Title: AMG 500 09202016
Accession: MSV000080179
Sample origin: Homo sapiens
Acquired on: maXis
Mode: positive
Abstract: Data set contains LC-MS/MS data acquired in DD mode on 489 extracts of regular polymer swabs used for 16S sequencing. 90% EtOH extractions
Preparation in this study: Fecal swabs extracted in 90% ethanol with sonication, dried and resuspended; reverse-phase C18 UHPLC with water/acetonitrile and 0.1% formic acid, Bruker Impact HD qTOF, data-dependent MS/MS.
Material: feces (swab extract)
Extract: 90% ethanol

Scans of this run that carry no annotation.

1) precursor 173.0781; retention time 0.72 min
strong (>30%): 173.0797
medium (5-30%): 84.9580 99.0546 103.0525 115.0727 125.9573 126.0895 129.9955 131.9293 131.9672 143.9939 149.9408 155.9636 168.9599

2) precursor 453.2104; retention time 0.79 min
strong (>30%): 451.2123 453.2079
medium (5-30%): 179.9947 236.1136 393.2063
weak (<5%): 151.1097 195.0140 219.1178 251.0774 254.0918 323.0080 342.2362 346.0132 416.8331

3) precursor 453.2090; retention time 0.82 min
strong (>30%): 451.2135 453.2076
medium (5-30%): 215.0614 393.2007
weak (<5%): 185.0120 237.9379 253.0769 338.8923 367.0737 394.2118 402.9812 420.8563 451.1503 451.6594

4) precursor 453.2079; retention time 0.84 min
strong (>30%): 451.2127 453.2092
medium (5-30%): 393.2061 394.2185
weak (<5%): 97.1025 158.9754 168.8710 313.2012 345.1953 385.9514 413.7671 425.9147 435.2202 451.2568

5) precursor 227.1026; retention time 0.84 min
strong (>30%): 227.1040
medium (5-30%): 106.9397 135.9868 146.9519 159.9738 163.9433 179.9770 181.1156 181.9485 182.0797 183.0782 192.9154 208.9320 209.1133

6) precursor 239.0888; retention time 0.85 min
strong (>30%): 239.0868
medium (5-30%): 89.0587 129.9598 133.0796 169.9279 187.9338 203.0470 206.9435 214.0855 218.0457 235.0469

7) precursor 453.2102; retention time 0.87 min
strong (>30%): 451.2184 453.2089
medium (5-30%): 393.2086
weak (<5%): 182.0755 189.1209 233.9925 256.0363 311.1429 341.2445 366.2129 391.1967 393.2900 409.1824 435.2206

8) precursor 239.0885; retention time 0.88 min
strong (>30%): 239.0880
medium (5-30%): 95.0828 97.1022 133.0907 142.9414 151.0936 170.1074 170.9015 192.0630 201.9790 203.0206 205.9361 214.9268
weak (<5%): 233.9294

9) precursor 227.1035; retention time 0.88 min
strong (>30%): 81.0324 97.9706 99.0452 114.9687 116.9696 119.9535 146.9609 149.9626 161.9725 162.1132 164.0344 185.9975 204.9960 207.9843

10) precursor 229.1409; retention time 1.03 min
strong (>30%): 114.9680 118.9456 136.9555 163.9385 229.1398
medium (5-30%): 91.9536 105.9341 109.1011 113.9654 128.9469 140.9873 158.0801 181.9524 222.9947

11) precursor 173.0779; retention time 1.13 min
strong (>30%): 173.0780
medium (5-30%): 84.9588 104.0111 109.1002 130.9644 131.9715 137.0940 140.9491 143.9756 144.9805 149.9409 150.0137 161.0613 167.9879

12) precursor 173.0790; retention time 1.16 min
strong (>30%): 173.0776
medium (5-30%): 84.9593 90.9028 99.0056 118.0204 122.0227 130.9669 131.9513 131.9934 142.9679 149.9402 150.0149

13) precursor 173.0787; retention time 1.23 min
strong (>30%): 173.0786
medium (5-30%): 97.9887 102.9467 125.9611 129.1040 130.9658 141.9471 149.9395 149.9942 153.9551 155.1082 167.9530 167.9689

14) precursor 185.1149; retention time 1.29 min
strong (>30%): 185.1153
medium (5-30%): 97.9712 98.9722 116.9702 117.9786 132.9704 143.9630 149.0582 160.9667
weak (<5%): 85.0663 111.0430 125.9859 159.9665 161.9145

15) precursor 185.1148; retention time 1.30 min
strong (>30%): 185.1167
medium (5-30%): 113.9611 116.9684 117.9802 136.9509 179.9833
weak (<5%): 99.9669 114.9758 125.9632 131.9761 132.9855 159.9569 160.9675 161.0799

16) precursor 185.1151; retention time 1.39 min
strong (>30%): 117.9773 185.1134
medium (5-30%): 97.9651 98.9690 116.9695 125.9639 133.9746 136.9522 140.9570 157.1437 160.9676 161.9717 174.9803 181.9517

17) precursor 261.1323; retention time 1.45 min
strong (>30%): 261.1328
medium (5-30%): 97.1018 114.8704 118.9421 147.9104 165.0925 178.0063 188.9728 191.1792 202.0882 219.0980 243.2066 259.0702
weak (<5%): 225.9886

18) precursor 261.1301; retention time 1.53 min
strong (>30%): 183.1478 236.8836 259.1027

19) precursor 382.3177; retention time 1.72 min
strong (>30%): 156.1395 183.1490
medium (5-30%): 144.9734 157.1398 184.1511 238.0583 245.9003 253.0897 280.1955 297.1092 325.0328 331.2194 335.0798 342.2321

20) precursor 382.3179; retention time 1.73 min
strong (>30%): 156.1370 183.1477
medium (5-30%): 125.9735 138.1307 178.9981 180.0115 184.1535 199.1265 257.1114 261.1402 261.9012 313.2147 328.8870 331.2281

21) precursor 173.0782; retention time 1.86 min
strong (>30%): 136.0705 173.0782
medium (5-30%): 102.9475 116.0015 132.0037 144.9927 145.0759 146.0785 149.9607 150.0131 150.0777 154.9570 155.9730 161.0859

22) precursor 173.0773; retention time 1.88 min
strong (>30%): 173.0775
medium (5-30%): 128.9539 130.9659 131.9270 147.0683 149.8215 149.9428 156.1376 162.0159
weak (<5%): 87.0426

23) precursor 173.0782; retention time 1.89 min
strong (>30%): 173.0799
medium (5-30%): 84.9595 122.0173 135.0203 145.0763 149.9417 150.0122 167.9544
weak (<5%): 88.0124 113.9400

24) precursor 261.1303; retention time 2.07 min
strong (>30%): 261.1272
medium (5-30%): 103.0729 137.0117 160.9117 169.9311 189.1234 204.9453 246.8329 254.9441 259.1228

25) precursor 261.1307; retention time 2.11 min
strong (>30%): 261.1334
medium (5-30%): 149.9607 165.0954 167.0363 215.0194 234.1557 239.0204 259.1201

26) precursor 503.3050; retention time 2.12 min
strong (>30%): 89.0582 133.0833 177.1118
medium (5-30%): 77.0396 87.0416 164.9172 221.1325 238.9922 327.2006 345.1133 345.1546 371.2169 410.7867 427.2832

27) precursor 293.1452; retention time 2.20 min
strong (>30%): 293.1445
medium (5-30%): 102.9725 138.0961 152.0562 161.0241 163.0260 164.0710 179.0017 181.0302 196.0835 207.0548 218.1010 247.7955 251.0765

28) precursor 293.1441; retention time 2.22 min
strong (>30%): 293.1437
medium (5-30%): 89.0567 102.0921 144.0793 149.9617 196.0838 204.0173 207.0568 249.1145 251.0854 271.1168 271.1370 277.1378 291.0092

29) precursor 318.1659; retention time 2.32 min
strong (>30%): 318.1654
medium (5-30%): 89.0587 107.0732 129.0572 133.0855 316.1705
weak (<5%): 97.0993 142.0910 151.0789 178.9987 219.9847 229.1661 249.9023 294.0195

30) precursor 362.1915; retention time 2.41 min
strong (>30%): 362.1913
medium (5-30%): 89.0595 133.0855 359.6914
weak (<5%): 102.0670 144.0767 163.0264 163.0564 177.1109 183.0314 225.0672 226.1977 265.1615 323.0490
